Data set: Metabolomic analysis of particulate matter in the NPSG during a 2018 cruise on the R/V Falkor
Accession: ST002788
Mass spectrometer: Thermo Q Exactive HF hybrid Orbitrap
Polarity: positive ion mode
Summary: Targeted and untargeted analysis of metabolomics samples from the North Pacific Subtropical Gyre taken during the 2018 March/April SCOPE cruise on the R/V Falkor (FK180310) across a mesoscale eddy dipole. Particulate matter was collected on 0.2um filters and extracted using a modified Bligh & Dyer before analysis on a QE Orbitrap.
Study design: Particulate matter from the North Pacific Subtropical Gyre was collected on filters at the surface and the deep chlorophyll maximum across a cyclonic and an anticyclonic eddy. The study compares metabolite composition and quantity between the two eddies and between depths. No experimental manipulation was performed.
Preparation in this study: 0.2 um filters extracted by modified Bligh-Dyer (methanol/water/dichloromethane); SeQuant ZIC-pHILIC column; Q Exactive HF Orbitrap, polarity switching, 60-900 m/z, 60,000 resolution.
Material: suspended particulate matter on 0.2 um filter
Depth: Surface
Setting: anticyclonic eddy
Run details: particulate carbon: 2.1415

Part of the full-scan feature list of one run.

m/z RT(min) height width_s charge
225.149 19.55 2.8e4 19 -
364.197 19.60 3.1e4 14 -
280.176 19.60 2.9e4 24 -
95.050 19.61 7.7e4 7 -
228.123 19.63 3.3e4 37 -
352.197 19.63 3.1e4 46 -
299.149 19.63 3.1e4 6 -
297.049 19.63 2.9e4 13 -
350.181 19.63 2.9e4 18 -
303.959 19.66 5.7e4 99 -
238.951 19.66 5.2e4 94 -
112.087 19.66 3.1e4 95 -
112.062 19.66 2.8e4 14 -
94.546 19.67 1.8e5 12 -
110.009 19.69 3.8e4 163 -
229.107 19.69 3.0e4 24 -
316.212 19.69 2.9e4 38 -
130.967 19.72 5.6e4 445 -
98.097 19.74 3.2e4 15 -
84.045 19.74 3.0e4 17 -
89.108 19.75 3.1e4 10 -
95.050 19.77 7.3e4 6 -
277.199 19.78 3.1e4 62 -
187.144 19.78 3.0e4 12 -
241.155 19.78 3.0e4 60 -
236.953 19.80 1.1e5 97 -
245.969 19.80 4.1e4 59 -
267.977 19.80 4.0e4 214 -
273.133 19.80 2.8e4 22 -
94.546 19.83 1.8e5 19 -
165.064 19.83 3.5e4 10 -
131.082 19.83 3.4e4 8 -
95.050 19.84 7.5e4 9 -
158.027 19.86 1.2e5 285 -
73.077 19.86 3.4e4 6 -
126.103 19.86 3.1e4 16 -
382.244 19.86 3.0e4 18 -
289.958 19.89 3.1e4 43 -
165.128 19.89 2.9e4 43 -
104.908 19.91 4.5e4 290 -
179.143 19.91 3.0e4 20 -
246.134 19.91 3.0e4 41 -
334.223 19.91 2.8e4 22 -
196.974 19.92 4.5e4 71 -
345.916 19.92 3.7e4 69 -
185.154 19.92 3.2e4 58 -
219.990 19.94 1.4e5 92 -
266.160 19.94 2.9e4 9 -
161.999 19.94 2.8e4 7 -
152.036 19.95 5.5e4 308 -
304.923 19.98 4.5e4 60 -
123.010 19.98 2.9e4 20 -
228.123 19.98 2.9e4 42 -
95.050 20.00 8.6e4 19 -
154.948 20.01 6.1e4 113 -
279.159 20.01 3.5e4 38 -
244.191 20.01 2.8e4 35 -
145.934 20.03 3.3e4 140 -
167.013 20.05 6.9e4 201 -
304.960 20.05 3.0e4 16 -
195.975 20.06 1.1e5 198 -
140.021 20.06 9.8e4 420 -
101.985 20.06 5.5e4 305 -
352.197 20.06 3.0e4 10 -
142.048 20.06 2.8e4 19 -
220.118 20.11 2.9e4 32 -
302.925 20.17 9.4e4 65 -
271.008 20.17 2.9e4 21 -
128.020 20.18 5.0e4 272 -
192.062 20.18 4.9e4 242 -
221.987 20.20 4.2e4 91 -
356.280 20.20 2.9e4 26 -
306.155 20.20 2.9e4 22 -
94.546 20.22 2.0e5 42 -
178.963 20.22 7.2e4 78 -
303.926 20.22 3.9e4 61 -
290.269 20.23 2.9e4 25 -
274.274 20.23 2.8e4 16 -
220.990 20.26 3.7e4 87 -
370.895 20.26 3.3e4 47 -
98.097 20.26 3.1e4 21 -
99.532 20.28 5.9e4 129 -
83.038 20.28 5.1e4 115 -
116.002 20.29 2.2e5 317 -
261.946 20.29 5.4e4 87 -
105.066 20.29 3.0e4 7 -
253.180 20.29 2.8e4 7 -
346.223 20.31 3.3e4 33 -
120.033 20.36 4.4e4 253 -
125.987 20.37 3.8e4 163 -
369.898 20.37 3.4e4 48 -
115.095 20.37 2.9e4 7 -
279.159 20.37 2.8e4 13 -
220.920 20.39 1.0e5 76 -
368.897 20.40 7.9e4 55 -
222.953 20.40 7.3e4 88 -
328.905 20.40 3.8e4 70 -
246.932 20.42 5.9e4 58 -
277.199 20.42 2.8e4 11 -
320.171 20.43 2.9e4 13 -
